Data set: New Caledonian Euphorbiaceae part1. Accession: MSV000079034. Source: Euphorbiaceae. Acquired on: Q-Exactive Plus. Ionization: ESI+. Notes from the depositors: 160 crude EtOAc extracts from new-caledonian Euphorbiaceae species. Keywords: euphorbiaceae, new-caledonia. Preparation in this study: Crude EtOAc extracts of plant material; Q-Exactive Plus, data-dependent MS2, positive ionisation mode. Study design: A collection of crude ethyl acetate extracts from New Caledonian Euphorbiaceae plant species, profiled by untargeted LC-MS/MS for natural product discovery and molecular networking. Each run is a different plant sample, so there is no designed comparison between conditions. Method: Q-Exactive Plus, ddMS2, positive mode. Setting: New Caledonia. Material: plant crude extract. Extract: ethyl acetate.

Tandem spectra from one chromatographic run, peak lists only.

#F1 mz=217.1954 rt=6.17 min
[67.0549 12] [69.0706 16] [81.0705 34] [83.0862 7] [91.0547 6] [93.0704 21] [95.0860 68] [105.0703 26] [107.0860 46] [109.1016 74] [119.0859 29] [121.1015 49] [123.1171 32] [133.1014 28] [135.1170 25] [147.1170 46] [149.1329 7] [160.1204 6] [161.1327 67] [175.1485 15] [189.1643 6] [217.1954 100]

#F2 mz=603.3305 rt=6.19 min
[81.0702 3] [93.0702 2] [95.0861 3] [107.0857 2] [109.1011 2] [121.1012 2] [123.1168 2] [133.1013 3] [145.1011 3] [147.1173 6] [159.1169 3] [173.1326 3] [197.1334 3] [215.1797 2] [239.1434 3] [285.1466 27] [286.1499 3] [341.1728 100] [342.1761 11] [603.3301 54]

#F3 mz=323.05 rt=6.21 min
[235.0342 1] [280.0307 1] [291.0241 1] [307.0329 2] [308.0266 6] [323.0501 100]

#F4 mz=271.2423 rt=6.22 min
[81.0704 27] [95.0859 30] [105.0701 13] [107.0858 23] [109.1014 27] [119.0857 20] [121.1013 27] [123.1169 26] [133.1013 14] [135.1169 23] [147.1169 16] [149.1323 22] [159.1169 17] [161.1324 20] [163.1480 13] [173.1327 14] [175.1481 21] [187.1478 19] [189.1637 17] [201.1636 31] [215.1793 41] [271.2418 100]

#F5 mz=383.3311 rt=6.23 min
[81.0704 65] [93.0704 30] [95.0860 100] [105.0703 38] [107.0859 60] [109.1016 60] [119.0858 81] [121.1014 73] [123.1170 29] [133.1014 52] [135.1170 58] [145.1012 20] [147.1169 46] [149.1326 63] [159.1170 23] [161.1326 71] [163.1480 37] [173.1327 21] [175.1481 47] [189.1639 31] [191.1796 67] [203.1797 24]

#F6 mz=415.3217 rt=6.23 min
[81.0703 27] [85.0653 32] [95.0859 47] [107.0858 43] [109.1015 43] [119.0857 56] [121.1014 45] [133.1013 44] [135.1170 29] [147.1168 35] [149.1325 24] [159.1169 46] [161.1324 53] [173.1325 91] [175.1481 55] [185.1323 26] [187.1482 49] [199.1481 31] [201.1635 32] [255.2106 100] [379.2996 46] [397.3100 84]

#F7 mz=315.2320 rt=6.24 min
[69.0705 17] [95.0859 14] [107.0859 24] [119.0857 18] [121.1013 24] [131.0856 100] [133.1010 16] [143.0854 16] [145.1012 26] [157.1011 30] [159.1168 24] [171.1167 27] [173.1325 25] [185.0964 25] [185.1325 39] [187.1481 17] [197.1328 16] [199.1121 19] [199.1482 50] [223.1485 17] [241.1586 36] [241.1948 26]

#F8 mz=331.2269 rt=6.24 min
[81.0704 55] [93.0703 38] [95.0860 46] [107.0859 100] [109.1015 39] [119.0858 18] [121.0651 18] [121.1014 39] [123.1170 33] [133.1013 15] [135.0805 21] [135.1169 20] [137.0598 28] [147.1168 21] [149.0962 14] [161.0964 17] [163.1480 39] [169.0861 30] [175.1118 14] [215.1429 15] [253.1948 33] [271.2055 46]

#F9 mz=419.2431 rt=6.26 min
[153.0181 4] [303.1589 2] [317.1752 3] [331.1910 2] [373.2376 100] [374.2411 15] [383.2228 4] [401.2327 67] [402.2358 12]

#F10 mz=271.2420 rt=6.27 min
[81.0703 39] [93.0703 20] [95.0858 38] [105.0701 17] [107.0857 28] [109.1014 38] [119.0857 19] [121.1012 32] [123.1169 29] [133.1011 18] [135.1169 28] [147.1167 23] [149.1323 29] [159.1168 21] [161.1322 26] [173.1322 19] [175.1480 24] [187.1479 22] [189.1636 21] [201.1636 31] [215.1792 47] [271.2416 100]

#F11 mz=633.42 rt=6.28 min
[95.0859 57] [107.0859 72] [109.1013 53] [119.0858 66] [121.1013 100] [131.0856 65] [133.1012 82] [135.1170 42] [145.1013 97] [147.1169 55] [157.1012 73] [159.1168 74] [163.1117 49] [171.1170 78] [183.1167 49] [185.1326 69] [197.1328 54] [213.1636 45] [215.1795 50] [241.1949 45] [255.1742 54] [283.2054 62]

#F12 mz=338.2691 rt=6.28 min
[57.0706 7] [60.0451 9] [67.0549 16] [69.0705 9] [71.0861 7] [81.0704 21] [83.0862 9] [93.0703 7] [95.0860 25] [97.1014 7] [107.0858 8] [109.1015 11] [121.1015 8] [135.1168 8] [140.1070 15] [142.1592 9] [261.2209 16] [278.2478 28] [296.2583 100] [297.2620 10] [310.2743 6] [338.2688 9]

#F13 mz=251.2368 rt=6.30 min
[55.0549 12] [57.0342 40] [57.0705 36] [67.0548 35] [69.0704 26] [71.0861 30] [79.0547 6] [81.0703 58] [83.0860 16] [85.0652 8] [93.0702 10] [95.0858 100] [97.1015 14] [107.0857 7] [109.1014 41] [121.1012 16] [135.1166 9] [141.1273 7] [151.1481 6] [169.1585 53] [229.0744 9] [251.2363 10]

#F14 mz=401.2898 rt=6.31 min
[57.0706 100] [67.0549 21] [69.0705 32] [71.0861 81] [81.0704 50] [83.0860 40] [85.1017 62] [95.0859 93] [97.0288 83] [97.1016 23] [99.0444 15] [107.0858 10] [109.0286 9] [109.1014 52] [121.1013 14] [123.1170 17] [127.0392 17] [135.1170 12] [137.1324 10] [149.1323 10] [239.2366 8] [283.2629 51]

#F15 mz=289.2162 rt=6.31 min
[69.0705 24] [81.0704 65] [93.0702 35] [95.0859 75] [105.0701 31] [107.0858 80] [109.1014 99] [119.0856 44] [121.1013 70] [123.1169 100] [133.1012 38] [135.1168 48] [147.1168 38] [149.1324 30] [159.1169 26] [161.1323 42] [173.1326 28] [175.1482 24] [187.1481 30] [243.2105 42] [271.2058 30] [289.2166 43]

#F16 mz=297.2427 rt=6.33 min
[55.0185 7] [57.0341 9] [57.0705 19] [67.0548 21] [69.0704 25] [71.0861 19] [79.0547 6] [81.0703 35] [83.0859 16] [93.0703 13] [95.0859 38] [97.1015 8] [107.0854 12] [109.1014 21] [121.1012 15] [135.1170 14] [141.1271 6] [153.1273 17] [169.1586 21] [183.1379 100] [184.1418 6] [251.2360 10]

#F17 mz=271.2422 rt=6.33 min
[81.0703 38] [93.0703 19] [95.0859 43] [107.0858 30] [109.1014 42] [119.0857 21] [121.1012 35] [123.1169 26] [133.1013 22] [135.1167 23] [145.1013 17] [147.1167 22] [149.1323 24] [159.1167 22] [161.1323 21] [173.1324 21] [175.1481 23] [187.1482 24] [189.1639 20] [201.1635 33] [215.1792 40] [271.2415 100]

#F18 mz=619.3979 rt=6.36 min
[95.0858 56] [107.0859 72] [119.0858 69] [121.1014 76] [131.0856 80] [133.1013 70] [145.1013 93] [147.1168 75] [157.1011 69] [159.1167 71] [171.1167 56] [185.0962 71] [197.0959 51] [197.1325 85] [199.1118 52] [213.1640 73] [227.1067 51] [239.1071 47] [239.1432 100] [255.1745 50] [271.1331 66] [281.1537 62]

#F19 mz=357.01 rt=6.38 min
[268.9939 1] [312.9957 1] [313.9919 4] [320.0450 1] [322.0421 1] [340.9931 1] [341.9871 10] [342.9908 1] [357.0106 100]

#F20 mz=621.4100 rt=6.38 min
[95.0860 78] [107.0859 73] [119.0857 68] [121.1013 79] [131.0857 99] [133.1013 89] [145.1012 100] [147.1168 60] [157.1013 70] [159.1170 70] [171.1170 59] [185.0963 88] [185.1322 55] [197.0963 59] [197.1326 86] [213.1638 70] [239.1431 98] [240.1470 75] [271.1329 57] [272.1359 59] [281.1535 62] [282.1570 63]

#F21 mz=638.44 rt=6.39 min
[81.0703 49] [95.0858 67] [107.0856 78] [119.0856 63] [121.1011 87] [131.0856 78] [133.1012 100] [145.1010 86] [147.1168 76] [157.1012 65] [159.1169 80] [171.1170 51] [185.0956 56] [197.1321 78] [198.1357 50] [213.1633 56] [239.1427 99] [240.1460 77] [271.1320 50] [272.1360 50] [281.1531 58] [282.1564 65]

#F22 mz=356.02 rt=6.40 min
[266.9977 3] [302.0340 3] [305.0227 1] [311.9949 16] [313.0009 4] [313.9919 9] [319.0364 1] [320.0439 9] [321.0461 2] [322.0403 4] [322.9878 1] [339.9898 27] [340.9930 9] [341.9872 21] [356.0168 100]

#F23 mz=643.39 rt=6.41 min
[341.1725 93] [342.1759 100] [343.1787 20] [643.3969 8]

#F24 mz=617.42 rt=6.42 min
[81.0703 52] [95.0859 77] [107.0858 82] [109.1014 61] [119.0857 74] [121.1012 93] [131.0855 65] [133.1012 88] [145.1010 100] [147.1167 95] [157.1009 66] [159.1168 78] [163.1113 46] [171.1167 53] [185.1325 56] [197.1323 48] [199.1483 46] [213.1630 47] [215.1792 54] [267.2104 49] [287.2001 68] [617.4250 47]

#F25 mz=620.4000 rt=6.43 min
[95.0858 83] [107.0856 83] [109.1013 73] [119.0856 66] [121.1011 85] [131.0854 54] [133.1011 87] [145.1011 87] [147.1167 67] [157.1011 80] [159.1167 78] [171.1166 57] [183.1170 53] [185.0958 72] [197.0953 48] [197.1324 86] [199.1110 64] [213.1635 73] [227.1068 52] [239.1429 100] [271.1326 56] [281.1532 68]

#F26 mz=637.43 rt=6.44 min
[95.0860 75] [107.0859 75] [109.1016 68] [119.0856 69] [121.1013 90] [131.0856 68] [133.1013 98] [135.1169 50] [145.1011 93] [147.1169 86] [157.1014 74] [159.1169 91] [171.1169 59] [185.0963 59] [185.1324 62] [197.1323 90] [213.1635 65] [239.1432 100] [255.1741 54] [271.1325 55] [281.1535 71] [313.1795 54]

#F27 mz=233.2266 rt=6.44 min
[55.0549 5] [57.0706 5] [67.0549 55] [69.0705 12] [79.0548 24] [81.0704 58] [83.0860 10] [93.0703 39] [95.0860 58] [97.1016 4] [107.0859 30] [109.1015 21] [121.1014 100] [122.1047 7] [123.1171 6] [135.1169 81] [136.1203 6] [137.1325 7] [149.1325 24] [151.1481 10] [163.1481 5] [233.2263 26]

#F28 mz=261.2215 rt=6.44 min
[67.0549 53] [69.0705 28] [79.0548 31] [81.0704 80] [93.0703 53] [95.0860 76] [107.0859 45] [109.1015 52] [119.0857 30] [121.1014 63] [131.0856 25] [133.1013 27] [135.1169 67] [145.1011 25] [147.1169 31] [149.1325 37] [159.1168 28] [161.1325 30] [163.1117 21] [173.1324 26] [243.2107 86] [261.2213 100]

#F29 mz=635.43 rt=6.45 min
[81.0702 35] [95.0858 49] [107.0856 65] [109.1015 47] [119.0856 48] [121.1012 65] [131.0854 39] [133.1014 55] [135.1171 44] [145.1010 64] [147.1167 63] [157.1014 38] [159.1167 47] [161.1320 31] [171.1165 33] [173.1322 41] [183.1158 33] [185.1323 40] [197.1325 45] [239.1430 49] [239.1784 34] [635.4345 100]

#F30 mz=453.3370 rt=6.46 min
[64.0146 27] [69.0705 65] [81.0705 51] [83.0860 27] [93.0703 39] [95.0860 94] [105.0702 26] [107.0859 73] [109.1015 100] [119.0857 56] [121.1014 68] [123.1171 32] [133.1013 53] [135.1169 37] [145.1013 40] [147.1166 34] [159.1170 35] [161.1328 32] [173.1326 32] [175.1485 27] [435.3264 30] [453.3388 89]

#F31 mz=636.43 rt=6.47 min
[81.0705 52] [93.0704 45] [95.0860 73] [107.0859 78] [109.1016 61] [119.0858 68] [121.1014 84] [131.0856 60] [133.1014 100] [145.1013 84] [147.1169 93] [157.1013 55] [159.1169 69] [171.1170 49] [173.1326 45] [185.1326 58] [197.1326 51] [211.1480 46] [213.1637 53] [215.1795 45] [239.1431 46] [267.2109 50]

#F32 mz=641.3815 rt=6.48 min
[121.1009 2] [341.1723 82] [342.1760 8] [623.3746 3] [641.3812 100]

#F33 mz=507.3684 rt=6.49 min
[55.0550 36] [57.0706 7] [67.0549 63] [69.0342 9] [69.0706 19] [79.0548 19] [81.0704 69] [83.0860 46] [91.0547 10] [93.0704 18] [95.0860 61] [97.1016 100] [107.0859 30] [109.1015 30] [119.0856 8] [121.1013 10] [123.1171 8] [125.0963 85] [133.1012 7] [135.0807 7] [147.1168 6] [189.1120 14]

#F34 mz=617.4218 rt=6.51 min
[93.0703 45] [95.0860 68] [105.0702 43] [107.0859 69] [109.1015 60] [119.0858 86] [121.1014 100] [131.0856 43] [133.1013 90] [135.1169 46] [145.1013 86] [147.1169 73] [157.1013 51] [159.1169 71] [163.1118 56] [171.1170 66] [173.1326 42] [183.1171 41] [185.1327 62] [197.1327 43] [213.1637 55] [283.2056 43]

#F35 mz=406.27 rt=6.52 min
[57.0706 3] [69.0706 2] [139.0389 3] [153.0182 12] [179.0339 4] [205.0494 5] [275.1278 2] [289.1432 3] [303.1588 5] [317.1747 6] [318.1774 2] [331.1903 6] [332.1936 2] [345.2059 4] [387.2531 100] [388.2563 58] [389.2591 6] [406.2670 5]

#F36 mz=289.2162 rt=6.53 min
[81.0703 72] [93.0703 42] [95.0859 85] [105.0702 33] [107.0858 100] [109.1013 64] [119.0857 39] [121.1012 63] [123.1169 25] [131.0854 18] [133.1011 42] [135.1167 32] [145.1010 19] [147.1167 57] [149.1324 22] [159.1168 22] [161.1323 35] [163.1480 41] [173.1324 29] [187.1479 20] [203.1792 32] [229.1948 36]

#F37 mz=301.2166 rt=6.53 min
[63.8878 4] [69.0706 5] [81.0704 6] [83.0861 6] [95.0860 5] [123.1171 68] [143.0858 4] [163.0754 77] [164.0788 5] [171.0805 5] [185.0964 9] [199.1119 7] [199.1482 6] [205.1222 7] [213.1275 12] [217.1223 5] [227.1432 4] [241.1589 9] [245.1537 7] [259.1692 7] [283.2061 4] [301.2163 100]

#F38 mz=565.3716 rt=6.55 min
[67.0549 7] [81.0704 17] [93.0705 13] [95.0860 18] [107.0857 15] [109.1017 6] [111.0809 7] [119.0857 11] [121.1012 6] [133.1009 10] [135.1170 12] [145.1017 11] [147.1172 12] [159.1165 10] [161.1328 6] [211.0943 19] [229.0922 6] [267.1208 6] [285.1179 6] [547.3616 100] [548.3643 22] [565.3724 83]

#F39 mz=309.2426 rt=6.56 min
[55.0550 15] [67.0549 44] [69.0706 26] [79.0548 30] [81.0705 51] [83.0861 26] [91.0547 24] [93.0704 47] [95.0860 49] [97.1015 20] [107.0859 36] [109.1015 24] [119.0858 31] [121.1014 100] [133.1013 32] [135.1170 67] [137.0965 15] [147.1170 24] [149.1325 24] [151.1118 17] [165.1274 22] [277.2164 23]

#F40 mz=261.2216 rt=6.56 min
[67.0549 49] [79.0549 56] [81.0705 72] [93.0704 100] [95.0860 62] [105.0703 24] [107.0860 82] [109.1015 30] [119.0858 26] [121.1015 90] [131.0857 25] [133.1014 27] [135.1170 75] [145.1013 24] [147.1170 25] [149.1326 61] [159.1170 20] [161.1325 23] [163.1482 45] [173.1325 21] [243.2109 49] [261.2214 62]

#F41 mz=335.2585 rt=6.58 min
[57.0342 28] [67.0549 67] [69.0705 20] [79.0548 23] [81.0704 100] [93.0704 44] [95.0860 98] [105.0703 15] [107.0859 37] [109.1016 46] [119.0858 17] [121.1014 43] [123.1170 17] [133.1013 16] [135.1169 41] [147.1168 17] [149.1326 27] [161.1322 16] [163.1479 16] [189.0055 16] [261.2217 20] [335.2581 23]

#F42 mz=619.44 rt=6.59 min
[81.0705 57] [93.0703 58] [95.0858 100] [107.0858 81] [109.1015 61] [119.0857 73] [121.1013 73] [131.0855 53] [133.1012 95] [135.1169 57] [145.1013 91] [147.0440 84] [147.1167 88] [157.1012 56] [159.1169 79] [161.1324 46] [171.1169 48] [183.1167 43] [185.1321 54] [197.1328 51] [213.1639 49] [215.1788 47]

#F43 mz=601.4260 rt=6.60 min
[81.0703 20] [89.0601 100] [95.0858 33] [97.0651 20] [107.0858 34] [109.1013 27] [119.0856 27] [121.1012 39] [131.0854 27] [133.0859 31] [133.1010 29] [135.0805 25] [145.1010 36] [147.1167 31] [157.1009 21] [159.1166 27] [163.1116 24] [171.1165 25] [185.1320 20] [197.1321 24] [213.1633 26] [295.2051 21]

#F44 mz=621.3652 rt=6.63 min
[81.0704 65] [93.0702 51] [95.0859 100] [97.0650 78] [105.0702 50] [107.0859 77] [109.1015 67] [119.0855 65] [121.1013 75] [131.0853 56] [133.1010 74] [145.1011 96] [147.1169 77] [157.1007 49] [159.1166 69] [161.1327 43] [171.1171 60] [173.1324 47] [183.1166 45] [197.1327 45] [291.2319 71] [369.2420 99]

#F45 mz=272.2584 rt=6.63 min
[55.0549 38] [57.0706 60] [67.0548 17] [69.0705 100] [71.0861 30] [81.0703 34] [83.0860 94] [85.1015 14] [93.0702 24] [95.0859 40] [97.0652 15] [97.1015 65] [100.0761 15] [107.0857 31] [109.1014 35] [111.1170 23] [119.0858 16] [121.1013 31] [123.1170 17] [135.1168 25] [149.1326 27] [215.1789 14]

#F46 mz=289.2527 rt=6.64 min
[67.0548 5] [69.0705 5] [81.0704 11] [93.0704 7] [95.0860 11] [105.0701 3] [107.0858 13] [109.1014 12] [119.0856 3] [121.1013 9] [123.1170 20] [125.0964 3] [133.1012 4] [135.1169 6] [147.1168 3] [149.1325 32] [161.1325 4] [163.1481 100] [164.1516 9] [175.1481 4] [271.2419 3] [289.2516 5]

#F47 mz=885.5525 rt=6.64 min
[69.0704 3] [83.0859 2] [473.1956 4] [474.2033 4] [475.2119 4] [519.2391 13] [520.2407 2] [533.2147 3] [545.2194 3] [546.2220 3] [547.2336 100] [548.2370 22] [579.2600 13] [580.2626 3] [606.2458 8] [607.2543 19] [608.2571 4]

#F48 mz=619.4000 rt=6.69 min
[81.0704 48] [93.0703 36] [95.0860 60] [107.0858 60] [109.1015 38] [119.0857 42] [121.1015 56] [131.0857 49] [133.1013 59] [135.1171 33] [145.1013 52] [147.1168 48] [157.1015 39] [159.1168 45] [161.1324 31] [171.1167 33] [173.1326 34] [185.1324 37] [197.1328 35] [199.1483 30] [239.1431 39] [367.2276 100]

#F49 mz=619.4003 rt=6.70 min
[63.9854 58] [81.0704 59] [95.0860 74] [105.0703 47] [107.0858 75] [109.1015 55] [119.0857 68] [121.1013 69] [131.0855 58] [133.1011 100] [135.1170 47] [145.1014 78] [147.1168 67] [149.0961 49] [157.1010 57] [159.1171 72] [171.1168 47] [183.1165 46] [185.1331 50] [197.1326 76] [239.1430 56] [367.2260 53]

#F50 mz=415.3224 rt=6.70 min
[81.0704 49] [93.0703 31] [95.0860 100] [107.0859 50] [109.1015 67] [119.0857 39] [121.1014 66] [133.1013 43] [135.1169 67] [145.1011 30] [147.1169 49] [149.1324 58] [159.1169 55] [161.1324 30] [163.1481 37] [173.1326 64] [177.1274 51] [187.1483 31] [189.1637 36] [191.1432 76] [205.1589 42] [397.3110 32]

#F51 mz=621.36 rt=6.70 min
[81.0704 68] [93.0703 59] [95.0859 92] [105.0703 46] [107.0859 81] [109.1015 69] [119.0858 66] [121.1013 82] [131.0856 66] [133.1013 93] [135.1170 47] [145.1012 91] [147.1168 85] [157.1012 52] [159.1169 66] [171.1166 48] [183.1171 41] [185.0962 44] [185.1326 52] [197.1328 56] [291.2324 57] [369.2413 100]

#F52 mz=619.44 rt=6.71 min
[63.9206 53] [81.0704 71] [95.0858 73] [107.0857 91] [109.1014 68] [119.0856 71] [121.1014 76] [131.0853 56] [133.1013 100] [135.1167 55] [145.1013 92] [147.1170 77] [149.0959 51] [157.1010 51] [159.1167 90] [171.1167 58] [185.0961 54] [197.1330 79] [201.1639 56] [239.1429 61] [367.2271 52] [619.4383 57]

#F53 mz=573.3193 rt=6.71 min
[81.0703 4] [95.0859 4] [107.0858 3] [109.1015 3] [119.0858 3] [133.1017 3] [135.1170 2] [171.1170 3] [255.1353 14] [326.1497 2] [341.1723 100] [342.1757 9] [529.3278 4] [573.3177 16]

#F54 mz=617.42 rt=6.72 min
[81.0703 43] [93.0703 45] [95.0858 81] [107.0858 83] [109.1013 67] [119.0856 65] [121.1012 74] [131.0853 54] [133.1012 86] [135.1170 40] [145.1011 73] [147.1167 100] [157.1009 52] [159.1166 74] [161.1320 40] [171.1171 50] [173.1325 44] [183.1165 40] [185.1320 54] [255.1738 60] [383.2205 64] [617.4232 80]

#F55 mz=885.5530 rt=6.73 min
[69.0705 4] [83.0859 2] [473.1963 4] [474.2026 3] [475.2101 4] [519.2398 14] [520.2417 3] [533.2169 3] [545.2182 2] [546.2219 3] [547.2336 100] [548.2366 22] [561.2463 2] [579.2601 12] [580.2643 3] [606.2474 8] [607.2542 19] [608.2590 3] [797.5388 2]

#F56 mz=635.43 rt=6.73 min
[81.0704 29] [95.0859 55] [105.0701 33] [107.0857 56] [109.1014 54] [119.0855 53] [121.1013 58] [131.0853 33] [133.1010 65] [135.1167 37] [145.1010 53] [147.1167 64] [157.1011 34] [159.1167 45] [161.1322 35] [171.1165 41] [185.1325 34] [197.1322 31] [255.1744 49] [283.2053 34] [575.4283 54] [635.4350 100]

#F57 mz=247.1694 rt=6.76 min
[55.0549 11] [81.0704 14] [93.0702 18] [95.0859 29] [105.0702 20] [107.0858 30] [109.1015 11] [119.0857 39] [121.1013 21] [131.0855 20] [133.1012 54] [145.1012 40] [147.1168 15] [159.1168 44] [161.1324 18] [163.0755 10] [173.1324 20] [177.0910 43] [187.1480 59] [201.1637 100] [202.1670 11] [247.1689 13]

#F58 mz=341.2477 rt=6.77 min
[57.0342 27] [57.0706 100] [67.0549 35] [69.0705 37] [71.0861 81] [81.0704 43] [83.0860 34] [85.1017 45] [95.0859 80] [107.0859 38] [109.1015 88] [113.0600 39] [121.1013 46] [133.1012 30] [135.1170 33] [145.1012 36] [147.1168 31] [159.1169 50] [173.1325 71] [187.1481 81] [213.1636 78] [228.1873 73]

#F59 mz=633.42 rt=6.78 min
[95.0858 71] [107.0859 77] [109.1014 64] [119.0857 68] [121.1013 100] [133.1013 93] [135.1167 50] [145.1010 86] [147.1169 89] [157.1010 49] [159.1169 84] [171.1164 57] [173.1329 48] [183.1169 51] [185.1323 69] [187.1478 49] [199.1485 47] [239.1790 57] [281.1895 91] [323.2020 48] [355.2265 48] [597.3923 57]

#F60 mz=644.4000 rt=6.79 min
[89.0601 3] [326.1485 2] [341.1723 100] [342.1757 36] [343.1794 2] [644.4005 11]
